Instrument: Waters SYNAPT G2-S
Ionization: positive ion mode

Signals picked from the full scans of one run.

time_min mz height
1.18 148.061 7.8e2
1.18 439.076 6.9e2
1.18 183.066 4.1e2
1.23 119.017 2.2e3
1.23 442.106 1.9e3
1.23 191.037 1.8e3
1.23 418.132 1.4e3
1.23 410.050 1.2e3
1.23 349.140 1.1e3
1.23 124.991 9.0e2
1.23 331.128 8.3e2
1.23 229.097 8.3e2
1.23 222.074 7.8e2
1.23 308.085 7.7e2
1.23 333.116 6.9e2
1.23 362.083 6.5e2
1.23 225.087 5.5e2
1.23 286.071 4.8e2
1.31 389.132 2.2e3
1.31 198.075 2.1e3
1.31 230.139 1.7e3
1.31 167.083 1.5e3
1.31 281.075 1.2e3
1.31 170.061 5.2e2
1.31 207.077 4.7e2
1.37 300.108 2.4e3
1.37 175.048 2.2e3
1.37 229.032 2.0e3
1.37 185.092 1.6e3
1.37 185.042 1.3e3
1.37 195.913 1.3e3
1.37 163.087 7.7e2
1.37 215.973 6.7e2
1.37 153.912 4.1e2
1.37 114.971 3.3e2
1.45 137.061 1.5e3
1.45 143.003 5.4e2
1.45 121.077 3.0e2
1.51 113.965 1.2e3
1.51 136.050 5.5e2
1.56 112.076 2.3e3
1.56 167.032 2.3e3
1.56 365.046 1.7e3
1.56 359.038 1.7e3
1.56 137.988 1.1e3
1.56 130.124 7.8e2
1.56 151.923 6.6e2
1.56 190.933 5.9e2
1.56 141.959 4.5e2
1.64 158.061 2.4e3
1.64 219.142 2.0e3
1.64 322.040 1.9e3
1.64 142.065 1.7e3
1.64 279.094 1.7e3
1.64 155.082 1.5e3
1.64 375.187 4.9e2
1.70 161.072 1.2e3
1.70 213.073 9.5e2
1.70 311.123 8.4e2
1.70 413.266 7.6e2
1.78 288.124 2.2e3
1.84 202.087 2.3e3
1.84 137.072 2.2e3
1.84 199.059 1.9e3
1.84 193.098 1.8e3
1.92 222.113 2.4e3
1.92 125.072 2.4e3
1.92 262.107 2.4e3
1.92 224.091 2.3e3
1.92 241.069 2.3e3
1.92 124.076 2.2e3
1.92 140.071 2.2e3
1.92 182.118 1.7e3
1.92 226.070 1.6e3
1.92 215.140 1.6e3
1.92 162.092 1.6e3
1.92 287.109 1.5e3
1.98 274.092 2.4e3
1.98 326.160 2.4e3
1.98 167.119 2.2e3
1.98 110.071 1.9e3
1.98 257.100 1.9e3
1.98 264.124 1.7e3
1.98 413.105 1.5e3
1.98 236.129 1.5e3
1.98 234.077 1.5e3
1.98 239.140 1.5e3
1.98 170.096 1.3e3
1.98 415.121 1.3e3
2.04 161.061 2.2e3
2.04 281.149 2.2e3
2.04 230.120 2.1e3
2.04 169.050 2.0e3
2.04 179.082 1.9e3
2.04 177.103 1.9e3
2.04 246.113 1.2e3
2.04 396.129 1.2e3
2.04 267.083 1.2e3
2.12 123.081 2.4e3
2.12 295.166 2.3e3
2.12 260.092 1.9e3
2.12 205.049 1.7e3
2.12 234.113 1.6e3
2.12 437.106 1.6e3
2.12 439.120 1.6e3
2.12 339.069 1.5e3
2.12 306.136 1.3e3
2.12 369.115 1.2e3
2.18 185.081 2.2e3
2.18 211.095 1.8e3
2.18 469.205 1.2e3
2.26 209.116 2.4e3
2.26 251.090 2.4e3
2.26 165.092 2.2e3
2.26 351.069 1.9e3
2.26 279.087 1.9e3
2.26 227.089 1.8e3
2.26 443.152 1.7e3
2.26 247.096 1.7e3
2.26 189.091 1.6e3
2.26 205.123 1.5e3
2.26 161.096 1.5e3
2.32 135.081 2.4e3
2.32 147.118 1.1e3
2.46 385.111 2.1e3
2.52 139.076 2.5e3
2.52 233.080 2.4e3
2.52 379.100 2.2e3
2.52 295.153 2.0e3
2.52 253.106 1.9e3
2.52 308.152 1.5e3
2.52 371.132 1.5e3
2.52 305.101 1.2e3
2.52 191.144 1.0e3
2.60 277.106 2.2e3
2.60 463.122 2.1e3
2.60 233.118 1.5e3
2.60 109.102 1.3e3
2.60 295.116 1.2e3
2.60 471.183 8.7e2
2.66 355.101 2.5e3
2.66 261.075 1.7e3
2.66 174.055 1.6e3
2.66 465.133 1.4e3
2.66 441.138 1.3e3
2.66 253.143 9.4e2
2.66 245.080 8.7e2
2.66 233.154 6.0e2
2.74 137.097 2.3e3
2.74 263.089 2.2e3
2.74 445.168 1.6e3
2.74 280.117 1.1e3
2.74 453.173 9.9e2
2.80 207.139 1.9e3
2.80 173.097 1.3e3
2.80 163.112 1.1e3
2.80 161.133 8.2e2
2.80 223.133 7.7e2
2.80 201.124 6.6e2
2.88 365.120 2.5e3
2.88 290.101 2.4e3
2.88 201.957 9.9e2
2.88 141.019 8.8e2
2.94 239.126 2.3e3
2.94 293.137 1.9e3
2.94 298.165 1.7e3
2.94 332.153 1.2e3
2.94 171.118 7.4e2
2.94 245.116 7.1e2
2.94 157.102 5.9e2
3.00 235.095 1.8e3
3.00 151.112 9.9e2
3.00 182.058 9.1e2
3.00 241.085 7.7e2
3.00 263.128 6.9e2
3.08 471.219 2.2e3
3.08 255.121 2.1e3
3.08 111.081 1.8e3
3.08 251.127 1.8e3
3.08 421.109 1.7e3
3.08 264.123 1.0e3
3.08 307.151 9.5e2
3.08 217.123 8.4e2
3.08 207.113 7.9e2
3.08 451.158 7.8e2
3.08 337.162 7.2e2
3.08 215.142 5.0e2
3.14 396.169 1.3e3
3.14 221.117 8.9e2
3.14 449.138 4.6e2
3.22 323.157 2.5e3
3.22 269.149 1.9e3
3.22 399.166 1.9e3
3.22 266.108 1.8e3
3.22 287.202 1.7e3
3.22 243.121 1.7e3
3.22 469.169 1.7e3
3.22 252.124 9.6e2
3.22 116.071 6.4e2
3.22 411.162 5.7e2
